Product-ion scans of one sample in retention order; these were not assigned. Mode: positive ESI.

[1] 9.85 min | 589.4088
171.9059	96
199.1309	999
200.1313	171
201.1299	77
202.1335	74
237.1196	72
270.2101	74
293.1769	74
296.2141	83
332.2233	77
413.2646	151
413.3222	74
497.2774	83
587.5397	116

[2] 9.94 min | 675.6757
184.8875	428
204.0883	333
206.1582	366
211.1546	309
254.2546	352
286.1868	323
303.3048	690
338.3417	999
338.3801	323
339.2935	323
339.3462	804
439.2040	333
496.9722	333
607.3943	585

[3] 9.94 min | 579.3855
205.0892	128
216.9187	163
235.0882	128
282.2723	136
413.2626	202
467.2682	163
523.3330	138
524.3235	132
537.3133	142
537.3714	138
576.4161	210
577.3677	471
577.4778	175
579.3874	999

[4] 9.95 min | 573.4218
200.1484	192
204.0938	195
217.1938	203
241.0722	212
247.1025	384
266.1372	306
331.2309	292
359.2333	318
460.2691	429
461.3015	258
462.2851	315
512.3693	398
527.3626	206
573.4253	999

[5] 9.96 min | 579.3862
85.1206	131
106.9632	114
184.8927	252
185.8806	116
240.9734	125
282.3054	159
333.7428	119
409.2007	129
465.2363	258
507.3375	129
524.3903	135
576.4333	123
577.3672	159
579.3837	999

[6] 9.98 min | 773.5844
108.0825	147
186.1598	117
206.1665	119
219.1724	343
234.1805	131
325.1733	109
331.2235	157
518.3714	113
602.4175	125
606.1937	109
633.3970	119
633.5337	111
770.4971	111
773.5876	999

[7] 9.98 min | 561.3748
98.0196	156
184.8926	145
237.1108	215
238.1182	143
254.1053	218
300.8919	143
449.2505	153
521.3162	202
551.4290	140
558.7682	145
558.8574	166
559.3815	776
559.5107	581
561.3767	999

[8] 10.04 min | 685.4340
87.0423	49
87.0459	47
213.0563	47
226.9500	67
252.1442	40
320.9034	44
353.2029	44
463.1040	42
470.4611	42
477.3167	67
553.4342	46
565.6069	41
585.3756	41
685.4347	999

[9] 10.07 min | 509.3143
117.0897	158
120.9631	128
123.1152	179
139.1051	125
147.0729	165
177.1131	130
184.8833	251
272.1281	125
283.2716	158
321.3420	165
371.1699	167
394.1889	144
405.9463	367
509.3154	999

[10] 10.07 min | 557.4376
80.9473	87
90.9789	62
115.0551	78
137.0705	61
156.1356	71
157.0810	65
168.0003	66
205.1033	70
252.1382	60
265.1653	76
413.2647	71
438.8871	65
536.8596	70
557.4391	999

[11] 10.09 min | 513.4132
121.1032	41
131.0840	46
175.0388	39
176.0659	57
184.8876	58
257.2726	41
283.2687	47
295.7560	48
315.2424	37
408.7914	55
457.2842	69
511.2954	40
511.3942	46
513.4123	999

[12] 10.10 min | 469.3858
90.9525	84
193.1271	115
200.9511	100
217.1473	94
227.1974	71
259.1213	79
302.2423	74
391.0816	92
427.3577	82
429.3351	77
448.0809	86
461.0883	92
467.3802	73
469.3870	999

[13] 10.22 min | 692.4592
190.9020	202
202.1324	199
205.0852	235
251.0922	271
270.1050	327
352.7959	250
551.5017	226
631.4063	235
688.4661	310
689.4727	423
690.4697	593
690.5229	209
690.5644	221
692.4678	999

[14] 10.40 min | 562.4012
229.1552	123
282.2773	399
307.1090	436
310.3142	129
363.1744	999
364.1670	173
419.2325	500
420.2381	152
475.2981	253
476.2906	171
559.3828	213
559.5183	207
560.3837	158
560.5182	216

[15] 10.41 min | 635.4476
157.0870	189
158.9653	145
291.2365	150
294.8642	222
307.1068	211
363.1721	500
419.2309	242
475.3033	152
523.3264	174
524.3273	174
633.4347	587
633.5228	194
633.5931	145
635.4508	999

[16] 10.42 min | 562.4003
251.0424	167
282.2837	361
307.1085	299
307.1444	182
309.1125	188
310.3129	450
363.1703	999
419.2332	374
475.2990	256
559.3798	157
559.4539	147
559.5123	485
560.4213	182
560.5155	157

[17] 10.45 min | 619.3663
119.0055	131
129.0569	151
176.0787	140
184.8893	202
242.8378	140
248.9068	151
284.8093	135
285.8200	129
366.3789	158
437.0938	184
510.2387	129
617.3977	200
617.5874	149
619.3653	999

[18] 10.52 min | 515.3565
116.9929	136
119.0857	109
125.0639	127
181.0516	187
182.8925	107
184.8915	223
372.1587	109
407.2930	109
445.4289	102
469.3098	103
473.2772	114
512.3987	123
512.4750	116
515.3563	999

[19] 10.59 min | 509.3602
80.9474	114
107.9649	114
177.0656	137
207.8857	167
284.0820	129
294.2909	126
298.9918	118
318.8171	118
335.9767	124
354.9817	135
367.1101	156
397.2313	294
469.3409	118
509.3646	999

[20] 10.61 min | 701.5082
107.9692	124
115.0802	206
119.0854	184
157.1215	119
215.1833	122
226.9487	236
419.0969	115
589.3777	142
596.5478	137
653.4285	184
698.3261	141
698.9393	132
699.4727	167
701.5076	999

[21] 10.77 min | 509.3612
80.9510	111
123.1176	111
124.0922	118
127.1110	129
175.0321	128
176.0615	96
233.1132	100
256.9052	155
297.1627	96
329.1678	147
397.2305	368
408.8060	101
469.3237	175
509.3582	999

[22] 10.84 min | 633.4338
158.9662	234
259.1462	134
265.1962	132
269.0019	134
370.9589	138
467.2038	140
498.3593	166
521.3091	376
522.3207	183
523.3092	195
554.7153	138
616.2390	136
631.3991	390
633.4304	999

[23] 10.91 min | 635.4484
135.0024	73
158.9653	95
226.9514	95
391.1795	82
467.2526	108
521.3052	260
522.3118	143
522.5943	73
523.3236	214
523.3646	112
524.3218	125
581.4083	71
633.4343	516
635.4493	999

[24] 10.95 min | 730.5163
206.1295	156
226.9541	208
263.9561	152
287.1660	175
301.0231	152
457.3049	156
460.8870	175
495.4088	180
675.4432	149
686.4770	177
688.4628	180
727.4756	189
728.4933	369
730.5219	999

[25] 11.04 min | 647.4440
211.0588	130
216.9174	206
226.1164	118
286.1425	175
394.8320	135
441.9486	124
456.8452	139
478.9763	132
518.3430	135
525.1595	120
544.5135	116
645.2587	139
645.5242	204
647.4466	999

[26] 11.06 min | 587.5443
148.9321	92
162.0523	72
188.9661	70
216.9186	90
223.1335	85
226.9528	119
456.3938	80
459.3501	80
554.6481	75
555.5849	88
557.9960	85
566.4000	95
585.4150	74
587.5463	999

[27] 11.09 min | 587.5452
158.9584	169
172.0301	97
181.9492	88
184.8865	94
185.8853	96
216.9219	87
281.0495	105
282.8267	94
295.8978	114
416.1935	84
418.9721	96
419.2366	87
567.4741	96
587.5426	999

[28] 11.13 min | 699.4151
70.0317	44
95.0879	40
135.0025	40
243.9384	42
290.2062	41
439.9794	46
589.3079	201
616.6254	49
645.3655	203
646.3773	74
647.3771	58
676.4518	50
693.8466	44
699.4136	999

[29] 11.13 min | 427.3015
90.9762	194
154.9656	93
158.9610	152
158.9829	117
162.0531	112
176.0646	95
203.9010	117
222.9862	99
226.9499	333
237.1564	117
322.1411	108
336.2758	106
425.3608	84
427.3023	999

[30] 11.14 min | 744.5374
176.0435	111
270.0305	113
308.8303	111
309.1518	111
490.3208	107
511.2458	109
562.9073	139
633.4081	144
645.3703	170
646.3840	137
700.4305	145
701.4274	128
742.5255	308
744.5395	999

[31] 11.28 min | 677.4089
158.9616	132
184.8874	135
186.1283	159
216.9233	123
238.8951	121
243.0208	172
374.0518	130
475.1952	123
483.3930	121
551.3315	123
592.3593	148
632.5024	128
675.4944	216
677.4111	999

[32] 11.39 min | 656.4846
214.0931	77
216.9253	109
226.9498	167
302.0406	83
351.3605	91
360.3642	78
432.2378	237
434.2607	94
434.2855	78
544.3611	358
545.3598	92
546.3720	279
547.3817	101
656.4837	999

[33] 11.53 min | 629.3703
110.0919	54
140.9584	60
158.9634	88
158.9897	60
175.1312	56
176.0664	55
199.1348	64
319.3022	58
357.1935	72
369.3134	75
430.2742	60
571.5070	68
589.3900	68
629.3698	999

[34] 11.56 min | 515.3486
90.9764	186
132.9855	172
133.0635	183
151.0692	151
158.9690	237
176.0620	396
184.8860	194
257.2695	151
290.8814	191
333.9547	148
417.2353	151
512.3207	151
513.4022	275
515.3469	999

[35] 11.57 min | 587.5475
64.0908	122
158.9630	162
199.1310	108
216.9250	132
226.8817	113
226.9526	165
256.0793	103
347.2732	105
389.2262	122
422.2625	110
459.3268	103
582.8734	111
585.6603	110
587.5486	999

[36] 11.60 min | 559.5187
81.0672	140
90.9778	152
167.0431	159
181.1117	142
184.8857	205
187.0071	140
226.9541	229
242.8967	132
389.1060	137
515.3294	190
515.4833	132
516.3279	135
557.4341	231
559.5165	999

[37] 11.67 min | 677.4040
121.0983	191
122.0693	197
158.9672	188
177.1099	218
204.1415	194
275.9280	203
384.4057	188
441.1416	234
483.5282	212
607.3870	409
659.0096	188
675.4730	206
675.5405	203
677.4030	999

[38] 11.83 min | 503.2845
126.0312	136
155.0701	111
175.0380	130
184.8934	80
243.9494	114
388.8571	83
399.2342	159
437.2042	85
457.2807	184
458.2955	132
465.3555	120
501.3891	91
501.4805	83
503.2810	999

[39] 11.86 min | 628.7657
186.1257	170
226.9566	391
245.1712	158
273.1972	160
274.1995	190
324.2152	153
329.2386	160
356.7234	153
530.3759	817
586.4369	999
586.4878	229
587.4358	705
625.9084	275
628.7629	163

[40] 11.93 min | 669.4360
158.9634	296
217.1787	150
226.9475	624
262.0115	158
293.1351	158
305.0088	158
315.1000	178
477.3370	166
485.3531	178
559.3547	158
586.4359	375
623.5633	150
667.5035	158
669.4388	999

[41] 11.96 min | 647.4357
216.9234	111
238.8976	67
260.9283	74
306.9353	67
312.0446	65
369.0542	79
394.2552	80
535.3340	83
535.3763	83
535.4086	77
591.4449	65
608.4207	999
609.4219	335
647.4377	186

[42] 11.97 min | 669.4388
87.0443	145
133.0988	123
140.0704	121
148.0170	131
158.0141	125
218.9153	145
226.9502	260
252.9627	139
312.0541	163
420.7825	127
474.3044	159
584.9458	125
667.5717	139
669.4423	999

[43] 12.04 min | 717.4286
158.9608	117
176.0703	138
195.0034	167
226.9484	172
242.9256	128
256.9664	110
356.9219	114
441.2142	161
497.2806	999
498.2811	429
499.2837	180
515.7971	110
537.2625	138
717.4375	343

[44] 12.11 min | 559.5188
90.9798	719
158.9652	550
176.0623	500
184.8880	413
189.0085	306
222.9778	403
226.9543	908
341.1313	301
355.9985	301
419.8101	321
515.3231	515
536.3503	321
557.4323	510
559.5181	999

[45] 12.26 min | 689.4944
154.9921	95
194.1219	89
216.9235	289
218.9150	136
226.9481	277
243.1221	84
324.9000	86
505.3391	114
577.3716	202
578.3676	99
579.3753	108
673.4119	90
686.4330	116
689.4941	999

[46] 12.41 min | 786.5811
87.0461	130
226.9481	318
235.0999	112
243.0765	118
297.1173	111
312.0414	140
344.8629	123
362.9181	114
379.9180	121
447.7935	125
491.9011	114
674.4765	128
784.1584	126
786.5820	999

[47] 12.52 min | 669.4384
68.8804	133
80.9475	140
90.9830	135
99.0797	142
131.8317	144
158.9672	226
226.9527	554
282.1860	148
312.0461	232
318.9917	135
362.9272	202
582.8532	135
605.4520	155
669.4366	999

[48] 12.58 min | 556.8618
107.9695	411
111.0797	397
133.0882	496
140.0689	539
158.9684	623
216.9218	574
217.9236	432
226.9571	999
228.9576	439
285.0022	581
292.2939	425
303.0285	489
352.8965	390
412.2772	404

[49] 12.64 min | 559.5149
90.9749	131
132.9912	118
148.9328	112
158.9639	252
162.0510	125
163.0389	127
201.9950	133
218.9202	167
226.9487	512
295.0485	112
515.3147	116
515.3621	118
557.4415	125
559.5157	999

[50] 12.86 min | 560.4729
95.0863	679
125.0201	626
167.0697	613
183.0683	666
226.9664	759
345.2123	706
393.2167	639
444.3536	653
481.2706	653
496.5269	853
513.3852	639
536.3835	999
537.3553	893
558.4225	733

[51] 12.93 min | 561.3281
90.9796	204
125.0470	171
158.9638	150
171.1415	166
172.9851	163
183.0632	190
254.0977	155
269.0301	163
496.9221	177
515.3126	311
559.2142	158
559.3837	632
559.5135	528
561.3278	999

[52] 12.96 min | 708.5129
226.9532	157
252.9601	102
263.1336	87
435.2915	89
495.2647	410
496.2686	143
551.3302	999
552.3354	138
607.3920	661
608.3918	218
663.4537	597
664.4534	160
705.5388	101
708.5209	87

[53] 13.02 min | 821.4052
117.0935	92
123.0882	89
155.8222	88
175.1338	84
235.1450	100
242.9980	85
420.8715	97
481.0394	92
685.4326	999
686.0107	86
686.4339	715
687.4417	141
818.6638	102
819.6370	86

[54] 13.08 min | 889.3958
160.0272	100
177.1184	102
203.1238	83
226.9503	999
227.9608	174
230.1310	113
230.2215	85
264.1855	96
343.7605	89
550.7947	109
622.9296	92
649.4172	96
682.9138	94
686.4229	92

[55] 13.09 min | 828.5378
124.0868	153
162.0529	75
163.0948	74
164.1205	83
165.1093	86
166.0971	999
166.1246	78
167.1002	88
168.1060	74
226.9534	126
537.4033	75
607.3818	107
663.4597	129
685.4279	97

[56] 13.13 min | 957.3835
90.9751	210
157.1232	111
158.9612	156
193.9064	99
200.8633	107
226.9539	999
228.8900	89
294.9356	284
297.2065	119
480.8360	102
513.8460	102
524.8271	104
685.4334	274
687.4367	166

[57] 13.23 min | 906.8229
82.8867	195
194.9929	159
226.9519	712
242.2831	999
243.9446	256
247.1673	230
247.1954	170
362.9293	305
430.9194	413
566.8864	267
607.3834	214
610.4045	150
634.8716	214
663.4548	201

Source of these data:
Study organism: Homo sapiens
Mass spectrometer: maXis
Preparation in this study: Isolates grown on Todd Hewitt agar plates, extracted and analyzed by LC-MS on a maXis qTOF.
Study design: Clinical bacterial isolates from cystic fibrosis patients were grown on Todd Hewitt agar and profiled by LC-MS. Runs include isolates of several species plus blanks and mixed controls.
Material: clinical isolate from cystic fibrosis patient
Medium: Todd Hewitt agar
Dataset: CF Strains Todd Hewitt Agar
Repository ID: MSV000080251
